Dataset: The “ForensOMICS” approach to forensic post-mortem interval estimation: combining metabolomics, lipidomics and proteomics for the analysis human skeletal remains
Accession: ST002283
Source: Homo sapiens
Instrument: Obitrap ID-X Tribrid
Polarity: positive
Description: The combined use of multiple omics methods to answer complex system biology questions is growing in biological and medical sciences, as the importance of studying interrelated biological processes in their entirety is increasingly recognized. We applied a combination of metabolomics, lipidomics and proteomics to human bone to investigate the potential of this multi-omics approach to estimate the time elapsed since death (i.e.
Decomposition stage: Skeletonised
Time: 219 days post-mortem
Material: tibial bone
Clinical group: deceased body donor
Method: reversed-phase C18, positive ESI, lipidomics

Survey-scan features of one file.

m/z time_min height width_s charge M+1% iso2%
624.2559 4.32 4.3e5 6 1 57 -
423.3893 4.32 4.3e5 3 - - -
636.4473 4.32 4.2e5 3 - - -
624.5447 4.32 4.1e5 3 - - -
801.5546 4.32 3.2e5 3 - - -
829.5848 4.32 3.2e5 3 - - -
902.6311 4.32 3.0e5 5 - - -
379.3633 4.32 2.9e5 2 - - -
596.5265 4.32 2.9e5 5 1 52 -
583.7464 4.32 2.6e5 6 - - -
514.4239 4.32 2.5e5 12 - - -
789.6154 4.32 2.2e5 29 - - -
651.4862 4.32 2.1e5 10 - - -
833.6413 4.32 2.1e5 9 - - -
724.5955 4.32 2.0e5 3 - - -
946.6569 4.32 2.0e5 8 - - -
469.8645 4.32 2.0e5 20 2 66 -
665.4670 4.32 1.9e5 3 - - -
594.5109 4.39 8.8e5 7 1 40 21
640.1965 4.41 3.5e5 6 1 64 -
612.1651 4.42 7.9e5 13 - - -
614.1636 4.42 3.3e5 12 - - -
508.4586 4.42 3.3e5 6 1 29 -
447.3488 4.42 3.1e5 13 - - -
613.1656 4.45 4.5e5 12 - - -
379.3633 4.45 2.8e5 6 - - -
790.6421 4.45 1.9e5 10 - - -
761.5493 4.49 3.7e5 2 1 41 -
888.1143 4.49 3.4e5 3 - - -
1005.6451 4.49 3.3e5 5 1 70 -
492.4067 4.49 3.1e5 13 1 47 -
1141.8248 4.49 3.1e5 2 - - -
946.1562 4.49 2.7e5 3 - - -
465.3792 4.49 2.3e5 8 - - -
536.4055 4.49 2.2e5 11 - - -
739.5387 4.49 1.9e5 5 - - -
1050.7027 4.49 1.9e5 5 1 66 -
450.3806 4.49 1.8e5 6 - - -
464.3752 4.52 4.2e5 21 - - -
578.7489 4.52 2.2e5 5 - - -
619.4406 4.55 1.9e5 5 - - -
738.6122 4.56 2.9e5 5 - - -
1070.7498 4.56 2.3e5 4 1 57 -
550.3495 4.57 1.0e6 5 1 26 -
552.1983 4.57 3.5e5 5 1 28 -
597.7534 4.57 3.3e5 3 - - -
837.0924 4.57 2.7e5 5 - - -
505.2920 4.57 2.4e5 5 1 46 -
641.7792 4.57 2.1e5 3 - - -
360.3251 4.57 2.1e5 3 - - -
528.4790 4.57 2.0e5 10 - - -
463.3447 4.57 2.0e5 16 - - -
674.0004 4.57 1.9e5 12 - - -
464.4327 4.61 2.1e5 8 - - -
836.5906 4.64 6.6e5 3 - - -
364.3436 4.64 6.4e5 8 - - -
554.4641 4.64 5.6e5 4 1 35 -
771.0536 4.64 4.2e5 4 - - -
554.0609 4.64 4.0e5 10 - - -
524.4171 4.64 3.9e5 4 - - -
866.6013 4.64 2.9e5 5 - - -
353.3905 4.64 2.7e5 6 - - -
470.8540 4.64 2.5e5 2 - - -
524.4538 4.64 2.3e5 10 - - -
568.4435 4.64 2.3e5 6 - - -
640.5373 4.64 2.2e5 8 - - -
612.4699 4.64 2.2e5 4 - - -
718.0267 4.64 2.2e5 6 2 122 -
511.4417 4.64 2.1e5 13 - - -
686.5427 4.64 2.0e5 9 - - -
668.4844 4.66 9.7e5 4 - - -
510.4379 4.66 9.4e5 4 - - -
513.8905 4.66 6.5e5 5 - - -
539.0514 4.66 5.6e5 3 - - -
636.7822 4.66 5.4e5 5 - - -
528.4076 4.66 5.3e5 8 - - -
546.4893 4.66 4.8e5 4 1 33 -
480.3912 4.66 4.8e5 5 - - -
583.0772 4.66 4.8e5 3 - - -
651.1230 4.66 4.7e5 4 - - -
549.0637 4.66 4.6e5 5 - - -
436.3649 4.66 4.6e5 8 1 27 -
576.4124 4.66 4.6e5 4 - - -
473.4123 4.66 4.2e5 6 - - -
502.4639 4.66 4.1e5 6 1 49 -
666.1328 4.66 4.0e5 3 - - -
646.9724 4.66 3.9e5 5 - - -
822.5754 4.66 3.7e5 4 - - -
717.5228 4.66 3.6e5 5 - - -
585.4431 4.66 3.6e5 5 - - -
761.5490 4.66 3.4e5 6 - - -
436.4013 4.66 3.4e5 5 - - -
554.3941 4.66 3.4e5 4 - - -
453.3998 4.66 3.4e5 5 - - -
622.4417 4.66 3.3e5 5 - - -
991.7190 4.66 3.1e5 7 - - -
509.7003 4.66 3.1e5 2 - - -
497.3899 4.66 3.1e5 4 - - -
429.3382 4.66 3.0e5 14 - - -
695.5124 4.66 2.9e5 6 2 61 -
